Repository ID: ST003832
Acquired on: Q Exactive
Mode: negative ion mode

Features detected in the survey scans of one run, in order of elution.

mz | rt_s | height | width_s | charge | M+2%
158.010 | 487 | 1.2e5 | 15 | - | -
131.035 | 487 | 1.2e5 | 52 | - | -
323.027 | 487 | 1.2e5 | 4 | - | -
395.045 | 487 | 1.2e5 | 16 | - | -
402.108 | 487 | 9.7e4 | 13 | - | -
347.043 | 487 | 9.1e4 | 6 | - | -
333.063 | 487 | 8.1e4 | 9 | - | -
270.102 | 487 | 7.1e4 | 7 | - | -
226.939 | 487 | 6.5e4 | 3 | - | -
413.075 | 487 | 6.3e4 | 6 | - | -
306.905 | 487 | 5.6e4 | 9 | - | -
369.032 | 487 | 5.6e4 | 6 | - | -
281.028 | 487 | 5.4e4 | 4 | - | -
354.068 | 487 | 5.4e4 | 6 | - | -
494.970 | 487 | 4.8e4 | 6 | - | -
396.069 | 487 | 4.7e4 | 10 | - | -
399.061 | 487 | 4.6e4 | 6 | - | -
338.974 | 487 | 4.5e4 | 4 | - | -
238.007 | 487 | 4.3e4 | 3 | - | -
397.943 | 487 | 4.1e4 | 4 | - | -
293.016 | 487 | 4.1e4 | 4 | - | -
219.176 | 489 | 3.0e5 | 48 | - | -
337.059 | 489 | 3.0e5 | 7 | - | -
134.989 | 489 | 2.7e5 | 4 | - | -
165.020 | 489 | 2.4e5 | 49 | - | -
809.126 | 489 | 1.5e5 | 9 | - | -
351.074 | 489 | 1.4e5 | 9 | - | -
162.013 | 489 | 1.3e5 | 10 | - | -
321.028 | 489 | 1.3e5 | 9 | - | -
156.002 | 489 | 1.2e5 | 13 | - | -
123.902 | 489 | 1.2e5 | 9 | - | -
86.001 | 489 | 1.2e5 | 13 | - | -
307.031 | 489 | 1.1e5 | 13 | - | -
137.941 | 489 | 7.0e4 | 9 | - | -
267.073 | 489 | 6.1e4 | 4 | - | -
332.044 | 489 | 5.8e4 | 12 | - | -
389.954 | 489 | 5.6e4 | 7 | - | -
263.041 | 489 | 4.8e4 | 3 | - | -
351.003 | 490 | 2.9e5 | 10 | 1 | -
248.046 | 490 | 2.4e5 | 7 | - | -
239.004 | 490 | 1.2e5 | 9 | - | -
201.052 | 490 | 5.3e5 | 13 | - | -
263.058 | 490 | 3.2e5 | 10 | 1 | -
377.035 | 490 | 1.7e5 | 13 | - | -
315.034 | 490 | 1.4e5 | 7 | - | -
250.046 | 490 | 9.1e4 | 7 | - | -
288.042 | 490 | 7.5e4 | 15 | - | -
254.698 | 490 | 6.7e4 | 3 | - | -
333.046 | 490 | 6.4e4 | 4 | - | -
370.064 | 490 | 6.4e4 | 7 | - | -
345.069 | 490 | 6.2e4 | 18 | - | -
245.115 | 490 | 6.1e4 | 4 | - | -
247.027 | 490 | 5.3e4 | 7 | - | -
339.075 | 491 | 3.8e5 | 10 | 1 | -
428.981 | 491 | 9.6e4 | 9 | - | -
338.078 | 491 | 9.4e4 | 7 | - | -
325.059 | 491 | 7.0e4 | 9 | - | -
336.063 | 491 | 5.1e4 | 6 | - | -
507.009 | 491 | 4.6e4 | 7 | - | -
101.005 | 492 | 4.9e5 | 4 | - | -
331.029 | 492 | 2.5e5 | 7 | - | -
369.014 | 492 | 2.5e5 | 6 | - | -
326.074 | 492 | 1.2e5 | 6 | - | -
387.023 | 492 | 1.1e5 | 3 | - | -
278.088 | 492 | 8.2e4 | 4 | - | -
244.940 | 492 | 6.8e4 | 4 | - | -
479.064 | 492 | 6.1e4 | 16 | - | -
357.031 | 493 | 1.5e5 | 7 | - | -
497.025 | 493 | 6.8e4 | 6 | - | -
469.030 | 493 | 3.8e5 | 9 | - | -
308.067 | 493 | 3.6e5 | 13 | 1 | 51
328.061 | 493 | 3.3e5 | 19 | - | -
349.040 | 493 | 2.9e5 | 11 | - | -
278.042 | 493 | 2.7e5 | 16 | - | -
278.074 | 493 | 2.6e5 | 16 | - | -
278.071 | 493 | 2.3e5 | 4 | - | -
321.064 | 493 | 1.6e5 | 14 | - | -
374.114 | 493 | 1.5e5 | 7 | - | -
418.996 | 493 | 1.3e5 | 6 | - | -
460.048 | 493 | 1.1e5 | 12 | - | -
423.076 | 493 | 1.1e5 | 16 | - | -
279.003 | 493 | 1.1e5 | 7 | - | -
267.530 | 493 | 9.1e4 | 3 | - | -
263.065 | 493 | 9.0e4 | 6 | - | -
332.993 | 494 | 1.5e5 | 9 | - | -
280.044 | 494 | 8.5e4 | 7 | - | -
279.175 | 495 | 5.3e5 | 6 | - | -
279.074 | 495 | 4.1e5 | 17 | - | -
346.119 | 495 | 2.9e5 | 13 | - | -
273.072 | 495 | 2.6e5 | 4 | - | -
279.083 | 495 | 1.9e5 | 6 | - | -
279.078 | 495 | 1.6e5 | 18 | - | -
279.028 | 495 | 1.4e5 | 10 | - | -
278.178 | 495 | 9.9e4 | 6 | - | -
280.049 | 496 | 1.4e5 | 16 | - | -
363.075 | 496 | 4.2e4 | 15 | - | -
72.993 | 496 | 3.5e5 | 15 | - | -
294.053 | 496 | 2.2e5 | 9 | - | -
470.032 | 496 | 1.8e5 | 6 | - | -
361.959 | 497 | 1.1e5 | 12 | - | -
403.063 | 497 | 4.7e4 | 15 | - | -
457.069 | 497 | 4.4e4 | 12 | - | -
323.008 | 498 | 3.9e5 | 10 | - | -
487.040 | 498 | 3.1e5 | 7 | - | -
439.036 | 498 | 1.5e5 | 3 | - | -
381.085 | 498 | 1.4e5 | 4 | - | -
392.065 | 499 | 8.5e4 | 13 | - | -
505.050 | 499 | 6.8e4 | 12 | - | -
541.063 | 499 | 6.0e4 | 9 | - | -
321.045 | 499 | 4.7e5 | 14 | - | -
429.075 | 499 | 2.7e5 | 4 | 1 | -
309.024 | 499 | 1.7e5 | 12 | - | -
238.979 | 499 | 1.5e5 | 4 | - | -
437.073 | 500 | 1.6e5 | 12 | - | -
409.080 | 502 | 3.1e5 | 24 | - | -
267.028 | 502 | 2.6e5 | 4 | - | -
311.062 | 503 | 2.4e5 | 13 | - | -
362.054 | 503 | 1.9e5 | 4 | - | -
297.010 | 503 | 1.9e5 | 4 | - | -
329.063 | 503 | 1.8e5 | 4 | - | -
278.037 | 503 | 1.6e5 | 7 | - | -
278.180 | 503 | 1.4e5 | 9 | - | -
367.050 | 503 | 1.2e5 | 4 | - | -
278.928 | 505 | 5.0e5 | 8 | - | -
279.174 | 505 | 3.4e5 | 8 | - | -
226.939 | 505 | 1.8e5 | 6 | - | -
331.030 | 505 | 1.7e5 | 4 | - | -
152.996 | 506 | 5.0e5 | 16 | - | -
192.989 | 506 | 4.3e5 | 10 | - | -
441.035 | 506 | 3.7e5 | 7 | 1 | -
307.031 | 506 | 2.8e5 | 6 | - | -
303.034 | 506 | 2.7e5 | 12 | 1 | -
224.941 | 506 | 2.0e5 | 4 | - | -
297.047 | 506 | 1.7e5 | 12 | - | -
246.057 | 506 | 1.6e5 | 19 | - | -
229.997 | 506 | 1.6e5 | 9 | - | -
233.031 | 506 | 1.4e5 | 4 | - | -
441.049 | 506 | 1.4e5 | 4 | - | -
287.039 | 506 | 1.1e5 | 19 | - | -
293.176 | 506 | 1.1e5 | 3 | - | -
249.026 | 508 | 3.3e5 | 18 | - | -
310.067 | 508 | 1.4e5 | 4 | - | -
337.059 | 508 | 1.3e5 | 6 | - | -
227.016 | 508 | 1.2e5 | 4 | - | -
319.048 | 508 | 1.2e5 | 4 | - | -
222.992 | 508 | 1.2e5 | 4 | - | -
319.069 | 508 | 1.1e5 | 3 | - | -
317.033 | 509 | 5.9e5 | 25 | - | -
305.016 | 509 | 5.5e5 | 6 | - | -
244.023 | 509 | 3.9e5 | 12 | - | -
217.036 | 509 | 3.7e5 | 12 | - | -
371.047 | 509 | 3.4e5 | 11 | - | -
320.063 | 509 | 1.9e5 | 4 | - | -
316.037 | 509 | 1.7e5 | 9 | - | -
311.052 | 509 | 1.4e5 | 4 | - | -
493.062 | 509 | 1.4e5 | 4 | - | -
305.052 | 509 | 1.2e5 | 4 | - | -
324.047 | 509 | 1.1e5 | 12 | - | -
317.016 | 511 | 2.2e5 | 7 | - | -
367.016 | 511 | 1.8e5 | 9 | - | -
405.029 | 511 | 1.8e5 | 4 | - | -
299.022 | 511 | 1.7e5 | 9 | - | -
350.042 | 511 | 1.7e5 | 4 | - | -
318.084 | 511 | 1.3e5 | 4 | - | -
441.090 | 511 | 1.0e5 | 4 | - | -
332.033 | 511 | 8.8e4 | 6 | - | -
298.026 | 511 | 8.7e4 | 4 | - | -
196.986 | 512 | 4.4e5 | 7 | - | -
86.001 | 512 | 3.5e5 | 9 | - | -
175.044 | 512 | 3.4e5 | 22 | - | -
319.032 | 512 | 2.8e5 | 38 | - | -
162.840 | 512 | 2.6e5 | 15 | - | -
345.028 | 512 | 2.3e5 | 11 | 1 | -
358.016 | 512 | 1.4e5 | 7 | - | -
318.037 | 512 | 1.4e5 | 4 | - | -
336.058 | 512 | 1.3e5 | 10 | - | -
396.079 | 512 | 1.1e5 | 4 | - | -
248.055 | 512 | 9.1e4 | 4 | - | -
359.024 | 513 | 5.8e4 | 16 | 1 | 39
379.034 | 513 | 4.9e4 | 9 | - | -
344.032 | 513 | 4.4e4 | 13 | - | -
216.994 | 514 | 5.6e5 | 10 | - | -
202.973 | 514 | 3.1e5 | 12 | - | -
112.986 | 514 | 2.8e5 | 24 | - | -
322.047 | 514 | 2.4e5 | 16 | - | -
269.879 | 514 | 2.4e5 | 11 | - | -
245.078 | 514 | 2.2e5 | 12 | - | -
335.027 | 514 | 2.0e5 | 7 | - | -
312.011 | 514 | 1.7e5 | 7 | - | -
237.125 | 514 | 1.1e5 | 4 | - | -
291.050 | 515 | 4.2e4 | 9 | - | -
148.022 | 515 | 4.3e5 | 13 | - | -
317.068 | 515 | 2.8e5 | 6 | - | -
215.033 | 515 | 2.6e5 | 15 | - | -
214.013 | 515 | 2.4e5 | 13 | - | -
305.033 | 515 | 2.0e5 | 19 | - | -
297.024 | 515 | 1.4e5 | 4 | - | -
222.992 | 515 | 1.4e5 | 6 | - | -
247.047 | 515 | 1.2e5 | 7 | - | -
271.877 | 515 | 1.1e5 | 10 | - | -
333.028 | 515 | 9.7e4 | 4 | - | -
265.056 | 515 | 8.2e4 | 4 | - | -
228.010 | 516 | 3.6e5 | 17 | - | -
206.031 | 517 | 5.3e5 | 47 | - | -
135.038 | 517 | 3.8e5 | 9 | - | -
246.026 | 517 | 1.7e5 | 15 | - | -
245.031 | 517 | 1.1e5 | 4 | - | -
230.998 | 517 | 1.1e5 | 4 | - | -
246.020 | 517 | 9.2e4 | 6 | - | -
285.026 | 517 | 9.1e4 | 4 | - | -
593.117 | 517 | 8.6e4 | 4 | - | -
421.080 | 517 | 8.2e4 | 4 | - | -
389.102 | 517 | 8.2e4 | 3 | - | -
315.058 | 518 | 4.8e5 | 12 | - | -
391.033 | 518 | 4.5e5 | 16 | 1 | -
134.046 | 518 | 3.7e5 | 12 | - | -
279.069 | 518 | 3.7e5 | 16 | - | -
278.932 | 518 | 2.0e5 | 6 | - | -
390.037 | 518 | 1.5e5 | 17 | - | -
323.009 | 518 | 1.5e5 | 4 | - | -
341.019 | 518 | 1.3e5 | 9 | - | -
366.069 | 518 | 1.1e5 | 10 | - | -
339.047 | 518 | 9.7e4 | 13 | - | -
384.079 | 518 | 9.0e4 | 6 | - | -
442.038 | 518 | 7.9e4 | 4 | - | -
279.178 | 519 | 1.5e5 | 6 | - | -
594.114 | 519 | 6.2e4 | 19 | 1 | -
142.051 | 520 | 2.0e5 | 28 | - | -
279.028 | 520 | 8.9e4 | 6 | - | -
227.202 | 520 | 8.0e4 | 4 | - | -
275.041 | 521 | 4.5e5 | 31 | 1 | -
154.062 | 521 | 4.5e5 | 16 | - | -
135.037 | 521 | 4.4e5 | 12 | - | -
123.061 | 521 | 3.4e5 | 13 | - | -
293.050 | 521 | 2.8e5 | 9 | - | -
135.045 | 521 | 2.0e5 | 13 | - | -
391.001 | 521 | 2.0e5 | 9 | - | -
135.013 | 521 | 1.9e5 | 7 | - | -
297.047 | 521 | 1.3e5 | 13 | - | -
231.051 | 521 | 1.2e5 | 10 | - | -
254.970 | 521 | 8.5e4 | 6 | - | -
406.044 | 521 | 7.7e4 | 4 | - | -
351.003 | 521 | 7.3e4 | 9 | - | -
278.178 | 521 | 6.9e4 | 3 | - | -
346.079 | 521 | 6.6e4 | 10 | - | -
446.992 | 521 | 5.6e4 | 3 | - | -
278.929 | 522 | 1.9e5 | 5 | 1 | -
279.173 | 522 | 1.8e5 | 9 | - | -
402.118 | 522 | 1.8e5 | 14 | - | -
295.013 | 522 | 1.4e5 | 8 | - | -
349.040 | 522 | 6.5e4 | 12 | - | -
278.073 | 522 | 5.5e4 | 15 | - | -
392.134 | 523 | 3.8e5 | 10 | 1 | -
271.067 | 523 | 3.5e5 | 9 | - | -
321.028 | 523 | 1.6e5 | 25 | - | -
84.009 | 523 | 1.5e5 | 27 | - | -
325.042 | 523 | 1.5e5 | 14 | - | -
172.949 | 523 | 1.0e5 | 12 | - | -
364.107 | 523 | 9.8e4 | 9 | - | -
369.014 | 523 | 8.9e4 | 21 | - | -
364.119 | 523 | 8.6e4 | 7 | - | -
423.077 | 523 | 8.0e4 | 4 | - | -
357.031 | 523 | 7.6e4 | 9 | - | -
244.047 | 523 | 7.4e4 | 4 | - | -
408.096 | 523 | 7.3e4 | 13 | - | -
405.086 | 523 | 7.1e4 | 24 | - | -
277.934 | 523 | 6.8e4 | 4 | - | -
401.110 | 523 | 5.7e4 | 10 | - | -
281.030 | 523 | 4.8e4 | 3 | - | -
279.033 | 524 | 7.0e4 | 18 | - | -
350.054 | 524 | 3.3e5 | 25 | - | -
308.099 | 524 | 3.0e5 | 13 | - | -
101.005 | 524 | 2.6e5 | 12 | - | -
345.076 | 524 | 2.6e5 | 10 | - | -
179.020 | 524 | 2.5e5 | 18 | - | -
441.070 | 524 | 2.4e5 | 24 | 1 | -
161.026 | 524 | 2.1e5 | 12 | - | -
239.004 | 524 | 1.7e5 | 9 | - | -
329.062 | 524 | 1.1e5 | 3 | - | -
353.037 | 524 | 9.8e4 | 15 | - | -
279.182 | 524 | 9.7e4 | 5 | - | -
350.043 | 524 | 8.4e4 | 21 | - | -
403.121 | 524 | 7.9e4 | 4 | - | -
420.130 | 524 | 7.6e4 | 7 | - | -
277.145 | 524 | 7.5e4 | 15 | - | -
421.080 | 524 | 7.2e4 | 4 | - | -
440.073 | 524 | 7.1e4 | 7 | - | -
237.004 | 524 | 7.0e4 | 6 | - | -
100.008 | 524 | 6.7e4 | 6 | - | -
585.171 | 524 | 6.6e4 | 3 | - | -
361.070 | 524 | 5.5e4 | 6 | - | -
407.100 | 524 | 4.5e4 | 4 | - | -
309.096 | 525 | 8.7e4 | 8 | - | -
267.029 | 525 | 5.1e4 | 6 | - | -
134.986 | 526 | 3.3e5 | 9 | - | -
165.020 | 526 | 3.2e5 | 31 | - | -
294.070 | 526 | 3.0e5 | 10 | 1 | -
256.096 | 526 | 2.3e5 | 13 | - | -
448.123 | 526 | 1.9e5 | 14 | 1 | -
133.015 | 526 | 1.5e5 | 30 | - | -
279.177 | 526 | 1.5e5 | 3 | - | -
80.965 | 526 | 1.2e5 | 25 | - | -
111.020 | 526 | 1.2e5 | 7 | - | -
135.945 | 526 | 9.5e4 | 24 | - | -
393.080 | 526 | 9.3e4 | 9 | - | -
430.113 | 526 | 8.7e4 | 7 | - | -
316.118 | 526 | 8.0e4 | 9 | - | -
278.934 | 526 | 7.6e4 | 7 | - | -
153.019 | 526 | 7.6e4 | 7 | - | -
241.218 | 526 | 6.2e4 | 4 | - | -
411.093 | 526 | 4.9e4 | 21 | - | -
256.966 | 526 | 4.7e4 | 4 | - | -
276.073 | 526 | 4.4e4 | 4 | - | -
467.137 | 526 | 4.4e4 | 4 | - | -
373.062 | 526 | 4.3e4 | 3 | - | -
328.061 | 527 | 1.4e5 | 15 | - | -
323.063 | 527 | 4.5e5 | 21 | 1 | -
110.025 | 527 | 4.3e5 | 35 | 1 | -
92.048 | 527 | 2.7e5 | 13 | - | -
233.031 | 527 | 2.4e5 | 29 | - | -
74.025 | 527 | 2.1e5 | 32 | - | -
141.031 | 527 | 2.0e5 | 12 | - | -
154.015 | 527 | 1.9e5 | 28 | - | -
130.087 | 527 | 1.5e5 | 25 | - | -
143.035 | 527 | 1.5e5 | 22 | - | -
144.031 | 527 | 1.3e5 | 22 | - | -
100.988 | 527 | 9.4e4 | 6 | - | -
115.077 | 527 | 7.6e4 | 22 | - | -
467.086 | 527 | 5.1e4 | 10 | - | -
88.041 | 528 | 3.0e5 | 15 | - | -
157.124 | 528 | 2.3e5 | 22 | - | -
135.073 | 528 | 2.1e5 | 19 | - | -
197.022 | 528 | 1.8e5 | 12 | - | -
330.047 | 528 | 1.1e5 | 9 | - | -
118.015 | 528 | 1.0e5 | 21 | - | -
157.087 | 528 | 9.6e4 | 15 | - | -
344.079 | 528 | 8.4e4 | 12 | - | -
143.072 | 528 | 8.0e4 | 16 | - | -
411.060 | 528 | 5.5e4 | 6 | - | -
248.055 | 528 | 5.4e4 | 3 | - | -
351.022 | 528 | 5.3e4 | 21 | - | -
361.040 | 528 | 5.0e4 | 18 | - | -
238.008 | 528 | 4.9e4 | 7 | - | -
346.119 | 528 | 4.7e4 | 13 | - | -
500.126 | 528 | 4.6e4 | 12 | - | -
219.176 | 530 | 3.0e5 | 25 | - | -
114.020 | 530 | 2.2e5 | 37 | - | -
304.068 | 530 | 1.9e5 | 34 | - | -
215.056 | 530 | 1.4e5 | 16 | - | -
91.022 | 530 | 1.2e5 | 25 | - | -
466.134 | 530 | 1.2e5 | 12 | 1 | -
171.103 | 530 | 9.9e4 | 19 | - | -
287.039 | 530 | 8.0e4 | 15 | - | -
230.987 | 530 | 7.2e4 | 4 | - | -
323.080 | 530 | 7.1e4 | 13 | - | -
344.980 | 530 | 6.2e4 | 9 | - | -
422.144 | 530 | 5.7e4 | 10 | - | -
122.025 | 530 | 5.4e4 | 16 | - | -
326.073 | 530 | 5.0e4 | 7 | - | -
397.060 | 530 | 4.7e4 | 9 | - | -
226.049 | 530 | 4.5e4 | 6 | - | -
223.000 | 530 | 4.5e4 | 12 | - | -
391.089 | 530 | 4.5e4 | 6 | - | -
347.079 | 530 | 4.3e4 | 4 | - | -
320.033 | 530 | 4.2e4 | 22 | - | -
256.237 | 531 | 5.6e4 | 21 | - | -
337.058 | 531 | 5.0e5 | 10 | 1 | -
177.041 | 531 | 1.9e5 | 21 | - | -
277.057 | 531 | 1.9e5 | 28 | - | -
127.999 | 531 | 1.9e5 | 30 | - | -
413.075 | 531 | 1.7e5 | 7 | 1 | -
143.108 | 531 | 1.6e5 | 18 | - | -
124.988 | 531 | 1.6e5 | 13 | - | -
199.171 | 531 | 1.4e5 | 19 | - | -
145.033 | 531 | 1.3e5 | 12 | - | -
115.040 | 531 | 1.3e5 | 18 | - | -
367.070 | 531 | 1.3e5 | 15 | - | -
171.139 | 531 | 1.2e5 | 21 | - | -
157.051 | 531 | 1.0e5 | 22 | - | -
336.063 | 531 | 1.0e5 | 9 | - | -
343.035 | 531 | 1.0e5 | 9 | - | -
181.995 | 531 | 9.8e4 | 10 | - | -
348.075 | 531 | 9.7e4 | 13 | - | -
155.035 | 531 | 9.6e4 | 15 | - | -
219.071 | 531 | 9.3e4 | 7 | - | -
123.902 | 531 | 7.6e4 | 9 | - | -
185.082 | 531 | 7.5e4 | 15 | - | -
394.976 | 531 | 7.0e4 | 4 | - | -
171.030 | 531 | 7.0e4 | 13 | - | -
399.096 | 531 | 6.5e4 | 9 | - | -
274.057 | 531 | 6.3e4 | 7 | - | -
112.040 | 531 | 6.3e4 | 9 | - | -
397.081 | 531 | 6.3e4 | 6 | - | -
345.067 | 531 | 6.0e4 | 12 | - | -
294.084 | 531 | 5.5e4 | 9 | - | -
469.101 | 531 | 5.4e4 | 4 | - | -
158.010 | 531 | 5.3e4 | 9 | - | -
412.091 | 531 | 5.3e4 | 15 | - | -
515.090 | 531 | 5.1e4 | 12 | - | -
302.052 | 531 | 4.7e4 | 6 | - | -
